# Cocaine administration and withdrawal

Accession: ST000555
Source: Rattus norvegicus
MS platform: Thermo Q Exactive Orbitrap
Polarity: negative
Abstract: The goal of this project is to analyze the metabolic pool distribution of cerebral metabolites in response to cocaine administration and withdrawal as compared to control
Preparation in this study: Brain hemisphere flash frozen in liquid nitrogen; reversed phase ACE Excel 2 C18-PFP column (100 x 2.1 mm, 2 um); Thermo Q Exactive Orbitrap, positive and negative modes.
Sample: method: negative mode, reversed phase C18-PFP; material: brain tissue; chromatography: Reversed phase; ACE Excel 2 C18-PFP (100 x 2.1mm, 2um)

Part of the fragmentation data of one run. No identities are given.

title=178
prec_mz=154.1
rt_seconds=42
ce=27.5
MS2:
154.0,100  136.0,11  137.1,10  109.0,1  110.1,1  93.1,1  118.1,1

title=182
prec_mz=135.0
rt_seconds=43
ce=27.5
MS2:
91.0,100  135.0,11  117.0,2

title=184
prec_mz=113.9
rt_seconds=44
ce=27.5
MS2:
113.9,100  112.9,1

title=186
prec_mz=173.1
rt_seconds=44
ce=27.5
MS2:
131.0,100  156.1,10

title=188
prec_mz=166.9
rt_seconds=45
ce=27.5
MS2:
167.0,100  123.9,34  106.9,8  102.0,2  123.0,1  125.0,1

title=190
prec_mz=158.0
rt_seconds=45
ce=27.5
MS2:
111.9,100  158.1,9  114.1,9  130.0,2

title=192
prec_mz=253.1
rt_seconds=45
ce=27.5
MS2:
178.9,100  161.0,61  143.1,42  101.0,41  119.0,34  89.0,30  113.0,29  130.9,15
151.0,12  91.0,12  148.9,8  87.0,4  125.0,3  85.0,2  124.0,2  97.0,1
150.3,1  106.2,1  234.1,1  107.0,1

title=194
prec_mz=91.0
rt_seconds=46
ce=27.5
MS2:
91.0,100  71.0,4  58.9,3  89.1,2

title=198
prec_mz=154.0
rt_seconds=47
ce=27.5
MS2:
154.0,100  136.0,34  137.0,31  109.0,4  110.0,3  93.0,2  108.0,2  118.1,1
138.0,1  96.9,1  111.0,1

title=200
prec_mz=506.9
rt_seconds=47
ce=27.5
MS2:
253.1,100

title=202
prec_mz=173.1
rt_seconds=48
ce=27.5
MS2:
131.0,100  173.0,29  155.0,6  156.1,3  129.2,2  113.0,2

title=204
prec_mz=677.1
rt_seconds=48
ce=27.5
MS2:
503.1,100  340.9,46  425.0,12  221.1,4  424.3,3  281.0,3  323.1,3  443.0,3
383.1,3  485.0,2  250.6,1

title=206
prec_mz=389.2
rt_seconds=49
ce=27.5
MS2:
372.0,100  164.9,45  285.0,35  328.1,15  122.1,2  328.9,1  345.2,1

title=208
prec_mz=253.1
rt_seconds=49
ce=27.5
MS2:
160.9,100  179.0,49  101.0,44  142.9,28  119.0,21  112.9,21  88.9,19  150.8,15
91.0,11  158.9,9  208.1,8  131.0,8  209.1,7  149.1,5  235.2,5  85.0,3
86.9,3  180.0,3  125.1,2  99.1,1  233.9,1  97.0,1  193.2,1  180.9,1
210.0,1  114.9,1  167.0,1

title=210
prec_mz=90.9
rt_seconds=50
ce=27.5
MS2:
90.9,100  70.9,9  59.0,7  89.0,3

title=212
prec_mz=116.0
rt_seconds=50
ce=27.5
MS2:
116.0,100

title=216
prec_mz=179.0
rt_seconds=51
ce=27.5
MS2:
178.9,100  135.9,30  137.1,2  160.9,2  150.9,1  142.9,1

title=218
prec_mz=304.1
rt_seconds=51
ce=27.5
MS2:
224.0,100  225.1,10  222.1,6  149.0,5  260.0,4  180.1,3  110.0,3  178.0,3

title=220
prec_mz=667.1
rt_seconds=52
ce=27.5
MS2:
504.0,100  341.0,50  503.0,44  342.0,40  606.0,31  588.0,25  546.3,13  505.1,12
605.3,11  425.8,11  323.1,9  425.1,8  324.1,6  424.5,6  545.5,5  221.1,5
607.1,3  587.1,3  383.1,3  547.2,3  384.3,3  343.2,2  589.0,2  280.7,2
281.9,2  222.0,2  426.8,2  648.1,2  250.1,1

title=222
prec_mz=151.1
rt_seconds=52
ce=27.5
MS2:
150.9,100  108.0,6  74.0,1

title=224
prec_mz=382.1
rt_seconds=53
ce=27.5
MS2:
206.0,100  250.0,32  266.1,16  134.0,16  207.1,8  114.9,5  364.0,4  251.2,4
232.1,3  267.1,3  365.2,2  230.2,2  135.0,1

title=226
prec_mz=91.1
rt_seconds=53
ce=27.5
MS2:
91.0,100  71.0,9  58.9,6  88.9,4

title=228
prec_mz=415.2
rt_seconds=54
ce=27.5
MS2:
179.0,100  221.1,31  253.1,20  143.0,19  160.9,17  235.2,12  262.0,11  280.8,10
340.9,8  323.1,7  263.0,5  185.0,4  130.9,4  119.0,3  148.9,3  232.9,3
250.7,3  310.8,2  124.9,2

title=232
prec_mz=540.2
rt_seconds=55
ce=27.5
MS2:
328.1,100  426.1,98  408.0,92  346.0,73  272.9,29  427.1,10  442.2,9  329.0,9
347.1,7  409.0,6  158.9,4  211.0,4  443.1,3  522.1,3  273.9,2  301.1,2
424.0,2  193.0,2  405.1,2  214.1,1  174.8,1  479.9,1  319.0,1

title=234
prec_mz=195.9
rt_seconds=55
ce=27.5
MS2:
179.0,100  152.0,59  135.0,36  134.0,9  71.9,3  129.0,2  109.0,2

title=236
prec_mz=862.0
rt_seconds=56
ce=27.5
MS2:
665.0,100  503.0,37  604.9,15  587.1,14  341.1,14  545.2,10  424.8,4  383.2,3
323.1,3  647.2,3  443.1,2  442.5,1

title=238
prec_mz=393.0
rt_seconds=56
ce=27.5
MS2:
196.1,100

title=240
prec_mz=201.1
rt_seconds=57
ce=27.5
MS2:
156.0,100  113.9,1

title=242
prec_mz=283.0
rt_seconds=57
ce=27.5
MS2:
150.9,100  152.0,2

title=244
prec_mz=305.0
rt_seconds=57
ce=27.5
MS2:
110.9,100
